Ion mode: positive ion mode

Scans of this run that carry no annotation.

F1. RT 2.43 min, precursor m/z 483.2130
77.043/5
91.058/6
96.088/6
105.073/10
115.060/8
117.074/8
127.061/6
129.076/5
131.088/11
141.081/9
147.057/7
154.072/8
155.082/9
157.114/5
169.110/6
181.106/9
197.102/10
209.143/8
220.126/6
233.097/9
237.128/5
271.233/7
282.110/6
310.108/39
311.101/16
386.252/6
419.115/5
483.213/100

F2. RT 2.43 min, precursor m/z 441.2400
91.058/3
102.095/3
105.074/7
107.054/8
115.059/4
117.060/100
118.063/4
129.075/2
131.056/3
131.089/3
133.071/4
135.086/16
144.062/3
145.071/28
145.107/7
147.085/5
155.091/3
158.078/4
173.102/76
174.105/8
191.113/4
234.111/3
247.103/38
248.103/5
283.270/6
397.210/28
398.216/5
441.238/29

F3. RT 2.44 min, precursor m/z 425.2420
91.057/3
93.076/2
147.084/3
149.063/6
155.088/3
157.110/2
163.044/2
173.104/4
176.120/2
179.982/4
180.784/3
191.109/4
213.094/3
217.125/7
231.143/5
245.120/4
257.112/3
259.105/38
260.108/10
273.144/3
297.112/4
307.001/4
313.189/12
362.285/6
390.062/2
407.227/5
408.235/4
425.243/100

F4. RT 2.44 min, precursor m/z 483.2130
91.059/7
93.075/4
105.073/3
107.091/6
117.058/3
129.079/5
131.091/4
143.089/4
145.110/11
157.106/4
159.122/4
165.083/3
173.101/7
206.055/4
211.119/3
211.147/3
222.149/4
227.112/4
255.095/3
271.233/3
282.109/10
293.170/3
310.108/23
311.104/3
385.180/3
415.211/4
427.796/4
483.213/100

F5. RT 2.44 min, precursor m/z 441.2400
91.057/2
95.055/2
105.074/6
107.054/8
115.059/3
117.060/100
118.064/4
129.077/3
131.091/2
133.069/2
135.085/12
144.061/3
145.070/27
145.106/6
147.085/3
158.079/3
161.103/2
173.102/84
174.106/7
191.112/5
234.112/2
247.103/28
248.102/3
283.275/4
340.330/2
397.213/19
398.211/5
441.240/21

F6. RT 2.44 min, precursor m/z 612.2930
94.076/1
105.072/2
107.054/2
128.034/1
135.088/2
155.092/2
191.089/3
195.088/2
198.092/1
214.135/2
215.125/2
217.130/4
219.122/2
225.169/2
228.056/18
234.164/2
241.095/5
261.088/2
338.068/1
364.237/2
374.168/2
383.067/1
389.224/1
407.231/100
407.465/1
408.235/20
409.234/3
435.088/1

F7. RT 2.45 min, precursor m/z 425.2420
91.061/2
119.051/5
119.091/4
137.052/6
137.068/2
145.068/3
147.086/3
148.090/3
149.067/8
150.101/3
163.078/4
169.983/3
173.099/3
213.093/3
217.129/3
245.124/4
246.129/6
259.102/28
259.140/4
260.098/2
297.112/5
299.173/2
313.185/7
367.841/2
389.216/4
407.234/12
408.803/3
425.243/100

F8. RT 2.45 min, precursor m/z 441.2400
91.059/3
105.074/4
107.053/11
115.059/4
117.060/100
118.062/2
128.068/2
129.073/2
130.083/2
131.055/2
132.062/2
133.070/3
135.085/15
144.061/4
145.070/24
145.107/5
147.087/4
155.091/2
158.079/4
173.102/78
174.108/6
191.114/4
234.113/3
247.104/14
248.106/2
397.211/7
398.214/2
441.237/10

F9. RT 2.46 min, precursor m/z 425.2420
69.078/2
117.075/2
129.075/3
130.071/2
133.105/2
135.087/3
145.072/2
147.088/4
149.062/2
163.044/3
163.076/5
171.098/2
173.104/7
175.075/2
196.173/3
217.086/2
233.125/2
245.117/2
246.126/4
259.102/36
260.108/4
297.108/4
313.189/5
347.823/2
371.215/2
389.225/3
407.232/13
425.241/100

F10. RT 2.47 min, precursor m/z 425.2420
84.084/3
91.062/3
105.073/6
117.066/4
121.108/3
126.096/7
128.071/4
137.068/3
145.068/8
147.085/8
147.118/3
147.153/4
149.063/10
163.045/4
173.103/6
178.102/4
191.112/8
211.098/4
217.128/3
246.131/6
259.102/67
260.108/4
286.241/3
297.104/3
313.194/7
407.226/19
408.242/5
425.241/100

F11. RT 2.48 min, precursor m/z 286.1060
115.058/1
116.053/1
130.071/2
140.055/9
141.057/1
156.050/1
158.068/2
167.067/7
189.075/2
214.073/4
215.076/4
216.089/3
217.093/2
229.089/2
231.098/2
240.077/6
241.084/22
242.092/15
243.100/7
244.107/3
245.105/1
256.095/3
257.105/11
258.109/6
267.088/27
268.096/60
269.099/10
286.107/100

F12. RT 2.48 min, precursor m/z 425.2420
91.060/6
107.089/5
117.074/3
121.108/6
122.099/4
133.097/7
145.070/5
147.048/4
169.105/4
173.103/4
191.112/3
191.122/5
211.158/3
217.131/6
232.121/3
245.126/6
247.152/3
255.086/3
259.106/37
267.165/4
281.111/3
297.115/7
313.182/4
360.122/6
389.219/3
407.223/8
407.249/5
425.244/100

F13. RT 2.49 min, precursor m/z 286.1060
88.079/1
90.052/1
115.055/1
130.072/3
140.055/9
141.060/2
158.064/4
165.075/1
167.067/8
168.072/2
204.090/2
214.070/3
215.074/5
216.089/3
217.095/2
231.095/2
240.080/3
241.084/22
242.090/14
243.099/9
244.104/3
256.098/3
257.105/13
258.107/6
267.088/23
268.096/58
269.099/8
286.107/100

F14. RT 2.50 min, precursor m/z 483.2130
79.060/4
93.077/3
128.067/4
129.077/6
130.073/3
131.090/7
141.076/4
153.077/3
154.070/3
157.104/4
167.090/10
168.088/3
169.109/3
171.086/5
172.000/3
172.124/3
179.093/5
182.074/4
195.127/3
210.146/3
216.099/4
219.121/3
221.110/5
235.128/4
247.013/3
269.133/3
310.107/3
483.213/100

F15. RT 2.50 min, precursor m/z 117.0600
66.049/7
67.048/6
77.043/100
78.044/25
89.042/8
91.058/58
92.059/6
104.072/6
115.058/60
117.061/5

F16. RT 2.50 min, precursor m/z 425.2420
117.066/39
117.077/16
126.098/12
128.068/8
136.084/11
145.068/10
147.049/13
148.072/7
149.066/12
151.107/7
154.085/12
155.097/9
158.079/7
169.107/6
173.104/9
191.118/7
209.095/13
209.143/7
242.095/7
245.124/10
252.168/10
259.105/45
260.108/19
273.156/8
299.124/8
366.829/8
407.229/8
425.242/100

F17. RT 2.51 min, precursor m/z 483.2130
79.059/4
91.059/5
105.077/9
121.035/5
128.067/11
129.074/24
131.090/8
141.075/6
143.094/5
153.075/8
154.080/7
155.089/14
158.062/10
167.093/11
171.123/6
178.084/5
179.092/5
183.073/4
193.104/8
195.121/5
203.090/8
207.125/5
209.135/5
221.107/7
282.115/8
406.159/4
447.122/7
483.219/100

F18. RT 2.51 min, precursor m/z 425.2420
91.057/18
105.074/11
107.058/13
109.105/10
115.060/13
116.071/9
120.059/12
129.074/9
131.093/15
137.065/22
140.050/9
145.072/8
145.106/11
147.045/12
147.084/18
149.069/9
217.130/8
242.066/19
245.122/9
250.168/8
256.112/11
259.108/42
260.109/9
263.117/9
273.147/10
314.194/10
335.139/9
425.242/100

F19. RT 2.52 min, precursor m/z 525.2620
91.058/3
93.075/1
105.074/3
115.059/1
117.074/3
129.074/3
131.089/2
141.020/1
143.089/2
145.104/1
155.091/2
157.107/1
169.107/1
213.097/3
217.127/4
241.091/4
243.108/1
259.102/1
363.205/14
364.208/4
407.231/100
408.235/26
409.237/3

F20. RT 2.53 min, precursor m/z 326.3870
81.075/1
85.106/1
91.060/1
129.077/1
149.020/1
154.070/1
155.084/1
165.080/1
184.120/1
184.212/5
185.221/1
186.228/67
187.230/8
192.879/1
193.099/1
207.884/2
209.881/21
210.885/2
211.881/1
225.899/1
227.891/10
228.886/1
229.885/1
245.900/2
326.389/100

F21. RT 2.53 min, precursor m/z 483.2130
91.056/28
105.079/30
117.075/31
131.089/27
141.076/56
143.092/27
144.097/24
145.106/33
153.072/29
154.084/28
155.092/87
156.099/24
165.076/39
167.091/81
169.107/21
178.083/28
179.092/27
181.108/38
183.073/32
190.076/32
193.105/100
204.105/22
205.112/39
207.121/23
209.137/24
221.106/39
221.138/21
483.207/69

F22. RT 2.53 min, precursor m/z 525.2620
77.043/1
79.062/1
91.059/3
93.074/2
95.090/1
105.075/2
107.092/1
117.074/4
128.067/2
129.076/2
131.091/1
141.021/1
141.076/2
143.091/1
145.110/2
155.091/2
157.105/1
167.092/1
179.091/1
213.094/3
217.130/3
241.091/3
363.205/15
364.208/3
389.222/1
407.232/100
408.235/29
409.235/4

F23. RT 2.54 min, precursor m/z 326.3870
80.061/1
83.047/1
91.060/1
115.057/1
129.076/1
147.085/1
152.063/1
167.094/1
169.086/1
179.087/1
184.211/3
186.228/64
187.231/8
192.871/1
207.889/2
209.880/26
210.883/4
211.876/1
227.892/11
245.903/2
286.149/1
326.388/100

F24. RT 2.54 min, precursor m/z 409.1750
119.089/1
127.053/1
133.102/1
165.071/1
168.958/1
205.169/1
206.996/2
208.011/1
210.000/1
220.005/2
223.965/1
224.971/1
225.975/3
234.023/1
238.014/1
238.984/1
253.003/1
264.991/1
278.004/1
289.116/3
290.084/1
305.088/1
307.047/11
316.099/1
338.859/1
348.076/3
374.088/1
409.172/100

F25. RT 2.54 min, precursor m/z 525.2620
77.041/1
79.057/2
91.058/5
93.075/2
95.091/1
105.076/2
107.053/1
117.075/3
121.104/1
129.074/2
131.091/2
141.024/2
141.075/2
143.090/1
155.091/2
167.091/2
181.110/1
213.097/2
217.127/3
241.091/4
363.204/14
364.207/2
389.225/2
407.231/100
408.236/27
409.238/2

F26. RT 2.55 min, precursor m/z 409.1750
94.076/2
95.087/2
105.072/2
146.133/3
152.086/3
158.074/2
172.084/3
205.985/3
207.095/2
208.006/2
209.119/1
211.155/2
220.011/2
223.961/3
224.958/5
225.977/8
248.045/2
259.048/2
264.995/4
277.988/2
279.015/1
288.856/2
307.050/23
316.111/4
348.075/5
349.226/2
374.104/2
409.175/100

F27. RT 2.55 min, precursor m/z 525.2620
91.059/4
93.074/1
105.075/3
107.089/2
117.073/3
119.054/1
119.092/1
129.073/1
131.091/2
141.024/1
143.091/2
145.109/2
155.092/1
181.110/1
213.097/2
217.125/3
241.091/2
363.205/15
364.208/3
389.218/2
407.232/100
408.235/28
409.239/3

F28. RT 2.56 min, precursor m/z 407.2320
117.072/4
129.073/13
131.055/5
141.076/6
148.080/6
153.073/5
167.091/6
169.102/6
179.092/11
181.110/9
183.120/8
193.098/6
195.119/8
204.101/5
211.151/5
213.099/7
217.126/4
223.160/6
241.094/14
243.112/6
253.168/6
256.174/4
259.111/7
289.117/6
291.008/10
291.193/8
363.204/15
407.230/100

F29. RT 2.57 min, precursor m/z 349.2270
91.058/48
105.074/29
115.058/32
117.074/30
128.067/61
129.075/83
131.091/27
141.075/78
142.082/27
143.091/33
153.075/52
154.083/33
155.091/81
157.106/22
165.076/61
166.082/38
167.092/100
168.098/32
169.107/48
178.084/32
179.091/45
181.107/80
183.123/27
193.107/28
195.123/34
205.108/23
207.123/34
209.140/32

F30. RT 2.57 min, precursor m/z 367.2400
77.043/20
79.059/23
91.059/100
93.075/18
105.075/76
115.059/29
117.075/45
128.067/42
129.075/71
131.091/42
141.075/60
142.082/22
143.092/37
145.107/22
153.075/39
154.083/31
155.091/69
157.107/20
165.077/39
166.084/25
167.091/73
168.098/23
169.107/39
178.085/18
179.092/31
181.107/49
193.108/22
195.124/20

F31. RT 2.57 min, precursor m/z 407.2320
91.059/14
109.108/6
117.077/6
129.075/10
131.091/10
145.068/5
153.066/5
157.109/10
167.081/7
168.095/6
169.105/13
171.121/8
178.084/6
179.087/5
189.125/9
195.130/8
197.101/5
197.140/5
213.097/7
217.126/13
219.124/8
241.093/7
247.116/5
265.968/8
322.221/5
349.211/7
363.202/17
407.230/100

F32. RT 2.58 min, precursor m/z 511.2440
79.058/2
91.059/5
93.074/2
105.075/3
115.060/1
117.075/3
128.067/1
129.076/3
131.091/2
141.074/2
143.091/2
145.107/1
155.091/2
165.074/1
167.091/2
169.108/1
181.107/1
213.097/3
217.128/5
241.092/3
243.106/1
363.205/17
364.209/3
389.223/2
407.232/100
407.288/2
408.235/28
409.238/4

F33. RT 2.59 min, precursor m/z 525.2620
91.058/10
93.072/4
105.073/9
117.074/6
124.974/4
131.091/5
143.091/4
145.108/7
146.084/5
146.112/4
157.096/8
157.114/3
162.092/3
171.092/8
181.098/4
193.118/5
232.100/3
269.117/4
306.002/4
330.181/4
346.214/9
363.209/16
364.206/7
364.222/4
386.218/3
389.208/7
407.233/100
408.234/36

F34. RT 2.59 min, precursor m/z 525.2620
77.045/6
79.056/6
93.075/7
105.073/9
115.060/7
117.074/8
128.071/9
129.074/11
131.094/6
143.090/5
145.104/7
149.069/10
155.088/11
161.978/5
167.093/7
179.094/8
193.004/5
197.100/5
210.144/5
217.124/6
279.191/5
318.216/5
363.205/12
364.215/6
366.087/8
374.202/6
407.232/100
408.237/14

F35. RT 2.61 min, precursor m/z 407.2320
79.057/6
91.060/6
105.071/5
107.052/4
115.058/4
116.061/4
117.074/7
129.075/16
131.088/11
133.070/4
141.075/9
143.091/5
145.101/5
155.089/6
167.094/13
168.093/5
169.106/8
178.083/5
181.103/4
183.125/7
185.143/4
195.123/9
217.125/13
223.156/5
241.091/5
297.227/4
363.204/16
407.230/100

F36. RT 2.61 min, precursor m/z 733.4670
79.059/36
81.075/34
91.058/63
105.075/72
115.059/40
117.074/67
119.091/48
129.075/60
131.091/100
133.070/43
141.075/59
143.090/67
145.108/42
155.091/72
157.072/34
157.106/35
159.121/31
167.091/64
169.106/48
171.089/33
181.107/57
183.121/40
193.104/28
195.125/39
207.122/34
245.141/28
247.157/34
249.170/28

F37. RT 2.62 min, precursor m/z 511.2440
79.059/1
91.059/5
93.074/2
105.075/3
117.075/3
119.090/1
128.067/1
129.074/2
131.090/3
141.076/1
143.091/2
145.108/2
155.091/3
157.107/1
167.092/1
169.107/2
181.109/2
213.097/4
217.127/6
241.092/4
243.108/2
363.205/18
364.208/4
389.219/2
407.232/100
407.287/2
408.236/30
409.239/4

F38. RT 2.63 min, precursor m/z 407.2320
79.060/5
81.075/8
91.058/8
107.091/5
126.098/5
129.075/5
131.091/5
141.077/5
143.092/8
145.106/7
148.124/8
152.181/5
154.086/5
165.081/5
169.108/9
179.087/6
181.105/9
182.112/6
183.124/8
184.123/4
213.098/9
216.015/5
217.124/5
223.131/8
267.154/4
349.218/6
363.199/10
407.231/100

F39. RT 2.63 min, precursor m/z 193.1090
91.060/3
107.055/3
115.058/11
128.068/6
129.068/3
139.061/3
141.077/3
150.053/9
151.060/11
152.067/57
153.075/17
154.084/4
155.089/4
164.066/8
165.076/51
166.081/12
167.088/9
168.097/3
176.070/7
177.077/12
178.084/100
179.090/15
180.085/3
180.099/3
181.106/2
189.075/9
190.083/4
191.093/6

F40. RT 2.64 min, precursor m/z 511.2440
79.058/2
91.058/5
93.074/1
105.075/2
115.059/2
117.075/4
119.090/1
128.067/1
129.074/2
131.091/2
141.074/2
143.092/1
145.109/2
155.092/2
167.091/1
181.107/2
195.123/1
213.096/4
217.127/5
241.092/3
243.109/1
363.204/17
364.207/3
389.221/2
407.232/100
407.286/1
408.235/29
409.236/4

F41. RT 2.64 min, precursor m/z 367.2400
77.042/21
79.058/29
91.059/100
93.074/21
105.074/86
115.059/32
117.075/48
128.067/49
129.075/83
131.091/37
141.076/68
142.082/25
143.090/41
145.106/22
153.075/35
154.083/32
155.091/74
157.106/22
165.076/42
166.083/24
167.092/72
169.106/45
178.085/24
179.091/31
181.108/58
183.123/23
193.109/21
195.124/23

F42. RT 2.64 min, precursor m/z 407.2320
79.063/10
81.078/13
84.086/15
91.055/19
105.075/7
129.070/12
144.002/8
145.108/6
166.083/9
167.094/12
181.104/10
182.077/8
196.120/8
197.141/23
207.121/11
211.143/7
213.104/7
214.091/7
218.129/8
222.981/11
226.168/8
234.080/12
237.175/8
240.181/9
241.090/13
349.228/8
363.198/14
407.233/100

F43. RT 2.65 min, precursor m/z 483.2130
105.073/6
107.053/14
114.094/7
120.982/6
124.969/8
129.075/11
130.067/8
135.085/100
145.068/12
147.126/6
157.107/7
167.085/7
171.127/17
173.095/49
173.107/11
183.122/7
191.093/7
195.115/7
209.128/19
227.164/7
232.819/9
237.167/7
247.038/6
303.185/7
328.751/8
423.195/30
424.191/7
483.213/17

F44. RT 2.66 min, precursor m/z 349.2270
91.058/46
105.074/38
115.060/32
117.074/28
128.067/56
129.074/85
131.088/32
141.074/63
142.082/26
143.092/47
153.074/48
154.082/34
155.090/73
156.098/21
157.105/23
165.077/39
166.082/36
167.092/100
168.098/30
169.107/47
179.091/45
181.108/66
183.123/26
193.107/29
195.124/38
205.109/21
207.123/31
209.140/33

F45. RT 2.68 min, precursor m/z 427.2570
73.034/4
85.104/8
95.091/5
97.105/6
112.080/9
149.061/7
153.076/4
160.082/5
160.110/6
205.991/4
218.097/4
219.108/6
220.011/4
249.147/4
265.993/4
268.132/6
271.026/6
280.156/4
305.095/5
311.304/100
315.200/7
321.067/4
321.227/4
323.065/5
346.838/5
347.800/5
362.090/4
427.257/36

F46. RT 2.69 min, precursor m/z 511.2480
79.061/2
91.060/6
93.075/2
95.090/2
105.073/3
107.054/2
115.059/2
117.076/3
119.054/2
119.090/3
127.009/1
128.066/3
129.078/4
130.084/2
131.091/4
133.111/1
145.073/2
153.078/1
155.087/2
183.126/1
213.092/2
217.128/4
241.090/2
363.204/17
364.220/1
407.231/100
408.236/20
409.241/5

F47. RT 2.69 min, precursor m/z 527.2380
79.058/8
91.058/9
129.076/10
152.108/10
217.122/12
229.092/87
230.088/7
247.103/19
257.086/7
271.102/9
285.149/7
289.114/13
320.784/7
328.178/15
329.174/7
379.200/38
397.213/12
405.212/42
406.222/20
408.232/18
423.222/100
424.231/35
441.238/21
465.232/21
466.238/10
483.252/13
509.237/11
527.236/11

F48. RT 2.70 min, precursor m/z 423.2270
65.041/14
95.090/13
110.078/54
111.085/23
147.046/24
178.069/16
183.127/13
208.126/17
218.977/16
233.123/46
248.040/21
252.966/54
259.107/100
260.107/13
263.094/29
264.984/37
273.121/13
287.080/47
289.097/19
292.978/14
306.075/14
321.065/75
328.094/17
330.829/19
362.077/24
364.098/14
408.095/18
423.231/67

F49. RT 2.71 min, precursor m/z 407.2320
93.073/21
95.090/14
105.075/23
119.055/13
119.080/14
143.096/12
182.109/15
192.079/29
205.990/30
207.123/18
208.011/16
208.986/14
217.133/14
219.012/16
219.023/13
220.016/16
239.990/13
250.130/13
250.950/15
250.983/18
258.133/14
264.105/43
290.999/100
291.016/27
321.057/45
356.875/13
365.131/26
374.096/87

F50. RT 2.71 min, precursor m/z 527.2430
105.078/22
109.065/12
129.075/18
143.088/15
153.076/10
157.098/11
162.064/23
217.126/13
229.088/42
231.124/12
238.295/10
247.101/20
268.127/15
285.164/10
289.107/15
328.176/31
333.096/9
379.205/27
380.199/19
397.218/26
405.219/42
408.239/14
423.228/100
424.228/31
441.239/19
447.229/19
465.238/22
483.244/10

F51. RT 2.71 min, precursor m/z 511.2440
79.057/3
91.059/7
93.075/5
95.089/3
103.058/2
105.073/6
117.075/5
119.090/2
128.068/2
129.073/6
131.093/2
141.075/2
143.091/3
145.107/2
155.091/4
157.107/2
167.091/2
192.090/2
213.097/4
217.127/4
241.090/4
243.104/2
363.207/16
364.208/2
388.065/3
407.232/100
408.235/25
409.238/5
